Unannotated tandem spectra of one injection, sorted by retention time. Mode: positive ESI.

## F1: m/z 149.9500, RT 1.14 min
mass/charge|relative abundance
56.9654|4
59.0497|8
68.9827|40
73.0652|14
82.0142|46
84.9601|45
85.9634|4
86.9931|52
100.0245|37
105.0034|21
105.9631|32
110.0087|88
113.9643|4
114.9879|35
118.0352|4
121.0284|12
128.0190|100
131.0190|8
132.0035|3
132.0201|4
132.9979|70
146.0296|6

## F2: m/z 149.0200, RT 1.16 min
mass/charge|relative abundance
56.9654|2
59.0498|3
71.9523|7
73.0653|7
84.0116|2
84.9274|5
84.9600|100
86.9430|10
88.9528|2
102.0222|2
102.9377|13
102.9704|5
103.0242|3
105.0387|5
105.9630|8
112.0062|4
121.0278|7
130.0163|5
130.9322|7
130.9659|3
131.0186|9
149.0227|53

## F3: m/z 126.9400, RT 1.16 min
mass/charge|relative abundance
56.9655|12
68.9827|41
71.9521|1
72.9377|2
80.9317|2
81.0702|2
82.0141|58
82.9473|2
84.9600|100
85.9635|4
86.9930|44
91.0234|1
93.0206|1
98.9424|2
99.0037|1
100.0243|38
100.9913|2
102.9701|2
105.0033|14
109.1015|1
110.0086|44
118.0352|5

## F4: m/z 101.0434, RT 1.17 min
mass/charge|relative abundance
56.9654|100
58.9614|6
59.0498|2
59.9614|2
60.9583|26
61.0078|2
64.9553|3
69.0102|3
70.0130|14
72.0095|3
78.0153|2
79.0182|48
80.0161|2
81.0146|11
82.9285|6
83.0146|4
83.0495|4
84.0114|2
84.9600|21
88.0234|27
89.0212|2
90.0197|5

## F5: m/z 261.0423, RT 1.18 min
mass/charge|relative abundance
84.9601|100
102.9707|11
173.0481|12
180.9133|10
191.0586|49
198.8898|12
198.9237|69
199.9253|14
200.9373|13
214.9179|43
216.9012|13
216.9334|36
218.9476|40
219.0534|26
220.9433|13
232.9287|31
233.1049|9
236.9577|20
237.9059|9
238.9523|9
242.9136|88
243.9151|15

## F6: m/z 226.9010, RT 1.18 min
mass/charge|relative abundance
84.9601|47
98.9756|26
99.9691|5
105.0334|34
114.0914|7
117.9796|10
126.9740|6
131.0186|7
135.1169|5
145.0171|27
147.9898|5
161.9684|5
163.0272|25
185.0490|6
187.0278|6
187.0817|22
190.9435|37
203.0591|8
205.0923|7
208.9541|100
209.0291|18
209.0478|5

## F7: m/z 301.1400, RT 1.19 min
mass/charge|relative abundance
84.9600|100
88.9528|5
102.9706|8
158.9277|4
196.8911|5
197.8919|15
198.8892|54
214.8847|10
214.9178|20
215.9026|20
216.8997|83
218.9095|13
232.8941|9
232.9276|15
234.9100|20
236.9199|13
241.8821|6
242.8792|26
259.8927|11
260.8894|44
278.8998|9
301.1393|12

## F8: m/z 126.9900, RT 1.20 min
mass/charge|relative abundance
56.9654|11
67.0546|2
68.9826|58
72.9375|4
80.9316|6
81.0702|4
82.0141|100
82.9472|3
84.9600|22
85.9635|6
86.9560|3
86.9930|99
91.0229|4
98.9419|8
99.0034|3
100.0244|93
100.9911|2
105.0033|39
105.0385|5
110.0086|67
115.0463|2
118.0345|8

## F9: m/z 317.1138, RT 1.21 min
mass/charge|relative abundance
84.9600|49
158.9274|8
161.1836|6
186.9223|29
194.8943|7
196.8909|33
204.9322|9
212.9046|18
214.9003|30
214.9177|100
216.9506|12
224.0304|6
231.8764|8
232.8746|10
232.9282|73
234.9617|7
238.8839|9
240.8814|26
242.9318|8
247.1216|8
250.9391|23
258.8910|40

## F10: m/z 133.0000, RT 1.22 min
mass/charge|relative abundance
56.9654|100
68.9826|3
70.0655|3
72.0814|2
72.9378|1
73.0653|1
73.9381|1
74.9379|2
74.9759|1
86.9930|11
90.0916|3
97.9915|12
105.0033|7
105.0702|1
112.0465|1
114.9878|1
115.9641|2
116.0023|1
116.0706|1
132.9979|3

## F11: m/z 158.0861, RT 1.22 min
mass/charge|relative abundance
55.9460|9
56.9655|10
71.9407|10
78.9977|4
84.9600|4
96.9721|25
98.9755|27
99.9353|17
102.0916|3
106.9922|13
111.9683|25
112.9668|100
113.9634|5
116.9858|13
117.9456|26
121.9580|3
125.0018|5
129.9787|2
130.9774|5
135.9563|5
140.9613|24
158.0845|8

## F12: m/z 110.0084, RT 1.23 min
mass/charge|relative abundance
56.9655|100
66.0632|1
69.0705|1
70.0131|15
79.0183|52
84.9597|2
87.0043|3
88.0234|26
89.9099|1
97.0288|1

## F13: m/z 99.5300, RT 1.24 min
mass/charge|relative abundance
56.9654|100
61.0079|2
70.0130|15
79.0182|46
82.0141|3
88.0234|22
97.0287|1

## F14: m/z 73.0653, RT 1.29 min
mass/charge|relative abundance
50.2349|2
55.0548|12
55.3639|2
56.0501|4
56.8114|2
56.9655|100
59.0399|2
73.0653|29

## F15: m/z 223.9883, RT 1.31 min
mass/charge|relative abundance
84.9599|1
149.0228|100
150.0262|13
177.0542|11
178.0576|1

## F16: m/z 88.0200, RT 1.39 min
mass/charge|relative abundance
56.9654|100
70.0131|5
70.0657|4
72.0449|3
79.0182|13
84.9601|2
88.0234|5

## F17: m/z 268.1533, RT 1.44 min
mass/charge|relative abundance
57.0772|3
69.9081|3
83.0858|4
84.9600|8
98.9845|20
136.0614|100
149.0230|17
177.0549|5
177.0768|4
177.0912|6
195.1014|9
210.8985|4
214.9170|34
232.9280|27
250.9370|5

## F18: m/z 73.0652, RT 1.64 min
mass/charge|relative abundance
55.0548|19
73.0653|100

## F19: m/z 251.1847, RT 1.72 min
mass/charge|relative abundance
59.0498|26
74.9211|3
98.9843|9
101.0600|6
107.8617|2
120.0570|12
130.9923|4
149.0025|16
149.0227|100
150.0266|4
157.0069|4
162.0992|3
169.0074|5
177.0556|4
186.9224|4
200.8959|3
204.9314|3
214.9181|15
215.0134|5
219.0683|3
223.0854|3
232.9278|15

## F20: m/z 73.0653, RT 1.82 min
mass/charge|relative abundance
50.6531|11
56.0501|12
57.1591|10
57.1798|14
73.0653|100

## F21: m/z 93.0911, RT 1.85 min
mass/charge|relative abundance
54.9664|2
56.9655|100
75.0266|12
84.9963|3
88.9422|3
91.0546|14

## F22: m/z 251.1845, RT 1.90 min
mass/charge|relative abundance
59.0498|24
63.9170|2
84.9602|5
88.0760|3
95.0856|3
98.9845|9
101.0600|4
111.8960|2
116.9638|5
120.0570|21
137.0963|4
137.8666|2
138.8526|2
149.0229|100
157.0076|2
158.9277|3
161.0118|3
186.9227|10
204.9323|5
214.9168|19
232.9274|16
233.0449|2

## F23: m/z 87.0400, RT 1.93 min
mass/charge|relative abundance
56.9654|70
62.9730|9
69.0701|11
70.0656|100

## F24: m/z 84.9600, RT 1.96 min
mass/charge|relative abundance
56.9655|100
67.0172|20
67.0549|16
84.9601|74

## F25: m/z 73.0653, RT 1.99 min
mass/charge|relative abundance
53.4174|11
55.0548|11
57.0344|8
59.2651|7
73.0653|100

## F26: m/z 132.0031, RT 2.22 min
mass/charge|relative abundance
59.0496|1
60.0448|6
69.0702|2
71.0496|1
72.0448|1
72.9376|100
73.0652|12
85.0649|2
86.0603|2
86.0968|2
87.0444|2
88.0044|3
90.9479|23
91.0546|2
97.0096|3
105.0699|5
113.9636|74
114.0914|3
115.0753|2
127.8797|1
132.0022|6

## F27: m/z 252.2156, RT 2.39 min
mass/charge|relative abundance
59.0497|44
65.0836|5
77.8872|5
98.9843|7
101.0598|14
120.0572|30
141.9952|9
149.0229|100
150.0266|25
163.0752|7
192.9395|8
210.9497|12
211.0172|6
222.1140|6
224.9251|9
230.0469|8
233.1915|11
250.0357|7

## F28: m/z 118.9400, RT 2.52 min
mass/charge|relative abundance
56.9429|2
57.0702|2
58.0657|4
72.9377|16
73.0651|2
78.9976|12
88.0863|1
90.9482|8
91.0546|100
92.0580|2
97.0082|7
102.0134|12
118.9430|2

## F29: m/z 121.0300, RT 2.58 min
mass/charge|relative abundance
56.9654|6
59.0497|3
78.9975|2
79.0547|4
84.9600|100
91.0546|3
93.0701|8
97.0077|1
102.9705|9
104.0089|2
105.0338|2
121.0278|6

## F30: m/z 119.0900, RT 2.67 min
mass/charge|relative abundance
56.9427|2
57.0704|2
60.9870|4
72.9375|14
78.9974|18
79.0546|2
90.9481|3
91.0544|100
92.0578|4
97.0079|10
102.0133|21

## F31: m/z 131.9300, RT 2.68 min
mass/charge|relative abundance
60.0449|8
67.0548|2
71.0496|3
71.9584|1
72.9376|100
73.0652|16
82.0487|2
85.0652|3
86.0604|3
90.9034|2
90.9480|30
105.0699|2
113.0601|2
113.9636|79
114.0554|2
114.0915|4
115.0754|3

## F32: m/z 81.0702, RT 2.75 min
mass/charge|relative abundance
79.0546|85
81.0702|100

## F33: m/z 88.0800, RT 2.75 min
mass/charge|relative abundance
56.9655|100
70.0655|42
72.0448|34

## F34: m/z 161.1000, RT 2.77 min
mass/charge|relative abundance
72.9373|2
84.9600|100
87.0443|5
99.9693|8
101.0599|11
101.9499|15
102.9705|11
113.9635|11
114.9566|2
114.9651|16
117.0697|3
117.9026|2
117.9797|9
119.9606|3
125.9860|15
127.0750|2
129.0551|3
133.0645|30
142.9616|2
142.9994|3
143.9977|3

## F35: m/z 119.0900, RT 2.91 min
mass/charge|relative abundance
56.9430|2
56.9654|2
59.0499|3
72.9375|16
78.9974|24
90.9479|6
91.0545|100
92.0582|2
97.0077|14
102.0129|19

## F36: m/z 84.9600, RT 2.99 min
mass/charge|relative abundance
56.9655|100
67.0172|10
67.0548|12
84.9600|38

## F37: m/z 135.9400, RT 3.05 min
mass/charge|relative abundance
56.9429|5
59.0497|5
72.9376|25
73.0653|100
74.0686|8
74.9532|4
79.0546|1
81.0702|3
89.0600|22
90.9479|37
91.0546|4
93.0699|1
95.0494|7
95.0856|2
107.0493|6
107.0853|3
108.9579|1
117.0913|2
118.9425|15

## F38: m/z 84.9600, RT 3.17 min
mass/charge|relative abundance
56.9655|100
57.0706|7
63.8862|4
67.0547|10
84.9600|39

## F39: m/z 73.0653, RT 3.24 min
mass/charge|relative abundance
55.0549|38
56.0502|11
56.9655|12
70.3302|8
70.7229|7
73.0653|100

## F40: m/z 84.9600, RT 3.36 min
mass/charge|relative abundance
56.9654|100
67.0170|14
67.0548|11
72.9202|8
84.9601|35

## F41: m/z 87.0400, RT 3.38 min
mass/charge|relative abundance
56.9655|100
70.0656|42
72.9170|7
79.0182|15

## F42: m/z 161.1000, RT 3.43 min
mass/charge|relative abundance
56.9655|2
67.0545|1
72.9375|3
84.9600|100
87.0443|3
98.9614|2
99.9693|3
101.0599|8
101.9501|11
102.9705|10
113.9634|13
114.9660|15
116.9714|2
117.0700|7
117.9799|10
119.9604|8
125.9859|12
132.9771|2
133.0646|28
134.0675|2
142.9616|2
143.9968|2

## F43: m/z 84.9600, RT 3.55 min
mass/charge|relative abundance
56.9654|100
67.0173|6
67.0547|6
84.9601|32

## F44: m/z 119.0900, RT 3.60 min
mass/charge|relative abundance
56.9429|6
56.9654|1
57.0704|2
60.9871|2
72.9375|16
78.9976|17
79.0548|2
90.9478|10
91.0545|100
92.0579|3
97.0077|12
102.0131|16

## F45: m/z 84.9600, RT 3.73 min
mass/charge|relative abundance
56.9655|100
67.0172|8
67.0545|9
84.9600|31

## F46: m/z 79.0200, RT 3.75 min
mass/charge|relative abundance
50.8960|7
56.9654|100
61.0112|14
62.4939|7
63.9983|48
64.4887|8
64.7236|7
72.9183|8
75.3369|9
79.0217|70

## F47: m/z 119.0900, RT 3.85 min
mass/charge|relative abundance
55.9347|1
56.9429|7
56.9653|2
57.0707|2
59.9309|2
60.9873|2
61.0022|1
72.9376|20
74.9529|1
78.9975|22
90.9479|13
91.0545|100
92.0581|3
97.0077|12
102.0130|18

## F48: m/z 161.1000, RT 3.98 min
mass/charge|relative abundance
72.9376|5
73.9380|1
84.9600|100
87.0443|5
90.9479|2
91.0544|1
98.9616|2
99.9695|5
101.0600|5
101.9500|3
102.9701|8
113.9636|13
114.9649|15
116.9720|3
117.0699|6
117.9793|8
125.9862|13
133.0644|24
133.1007|1
143.0850|2
143.9973|2
144.0233|2

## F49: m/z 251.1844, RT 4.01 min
mass/charge|relative abundance
59.0498|25
62.9662|3
84.9601|4
98.9844|5
100.9752|3
101.0597|5
105.8869|3
120.0498|4
120.0574|25
149.0229|100
163.0753|4
186.9227|10
204.9333|6
205.0742|5
214.9174|29
232.9277|23

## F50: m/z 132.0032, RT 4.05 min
mass/charge|relative abundance
60.0450|2
69.0704|2
72.9376|100
73.0291|1
73.0653|11
73.9381|1
86.0604|3
87.0443|2
90.0230|1
90.9480|27
105.0701|2
109.1113|1
113.9636|72
114.0552|2
114.0915|3
115.0754|2

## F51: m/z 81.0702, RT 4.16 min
mass/charge|relative abundance
79.0546|72
81.0703|100

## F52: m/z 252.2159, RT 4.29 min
mass/charge|relative abundance
59.0497|35
93.0947|6
96.0442|12
98.9839|8
99.0113|6
101.0598|28
113.9636|52
120.0567|14
149.0225|100
150.0261|15
210.9493|8
229.0280|7
230.0479|8

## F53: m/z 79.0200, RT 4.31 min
mass/charge|relative abundance
51.9082|5
56.9654|85
60.2660|7
61.0113|13
63.9982|44
66.8223|7
67.5104|15
74.2909|8
79.0216|100

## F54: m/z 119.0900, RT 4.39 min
mass/charge|relative abundance
56.9428|3
56.9654|2
61.0289|2
72.9375|13
78.9975|19
79.0547|2
90.9479|12
91.0545|100
92.0578|5
97.0078|12
102.0133|16

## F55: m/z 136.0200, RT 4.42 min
mass/charge|relative abundance
55.9350|4
56.9429|19
59.0497|2
72.9376|86
73.0652|96
74.0685|11
74.9531|15
79.0467|1
81.0701|4
89.0600|19
90.9479|100
91.0547|3
93.0698|1
95.0494|8
95.0859|3
107.0491|6
108.9585|2
117.0907|2
118.9425|39
119.0852|2
120.9461|2
136.0212|76

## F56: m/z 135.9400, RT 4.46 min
mass/charge|relative abundance
55.9352|1
56.9429|12
59.0496|5
72.9376|34
73.0652|100
74.0685|7
74.9533|12
77.0391|1
81.0703|4
89.0599|19
90.9479|38
91.0543|2
95.0494|6
95.0858|2
107.0494|9
107.0855|2
109.0648|2
117.0910|2
118.9424|19
119.0857|2

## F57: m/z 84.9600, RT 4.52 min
mass/charge|relative abundance
56.9655|100
67.0171|8
67.0547|14
72.9078|5
84.9600|36

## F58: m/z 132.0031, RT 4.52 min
mass/charge|relative abundance
60.0449|6
69.0705|2
71.0497|2
72.0448|1
72.9376|100
73.0652|15
73.9379|2
85.0652|1
86.0606|2
87.0445|3
89.0987|1
90.9479|27
105.0701|5
113.9636|64
114.0552|2
114.0914|2
114.9645|1
115.0756|2
115.9639|1

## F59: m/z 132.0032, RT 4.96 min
mass/charge|relative abundance
56.9652|2
60.0450|6
69.0702|1
71.0497|2
72.9376|100
73.0653|17
86.0606|3
86.0970|2
87.0441|2
90.9479|24
105.0699|2
113.9637|75
114.0551|2
114.0914|2
115.0752|3

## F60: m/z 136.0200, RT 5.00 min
mass/charge|relative abundance
55.9350|2
56.9429|13
59.0495|5
72.9376|77
73.0653|80
74.0686|11
74.9532|14
79.0546|2
81.0702|5
89.0600|16
89.9638|2
90.9480|100
91.0542|4
93.0700|2
95.0493|6
95.0857|4
107.0492|5
108.0524|2
108.9583|5
118.9425|38
119.0853|4
136.0212|73

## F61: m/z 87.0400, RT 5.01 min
mass/charge|relative abundance
56.9655|100
59.0498|13
69.0343|5
70.0656|39

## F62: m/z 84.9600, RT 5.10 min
mass/charge|relative abundance
56.9655|100
67.0170|11
67.0546|7
84.9600|30

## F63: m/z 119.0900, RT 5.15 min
mass/charge|relative abundance
56.9427|2
72.9375|18
78.9975|22
90.0891|2
90.9480|13
91.0545|100
97.0076|13
102.0131|19

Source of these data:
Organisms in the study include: Bacteria, Fungi
Mass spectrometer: Q Exactive Plus
Sample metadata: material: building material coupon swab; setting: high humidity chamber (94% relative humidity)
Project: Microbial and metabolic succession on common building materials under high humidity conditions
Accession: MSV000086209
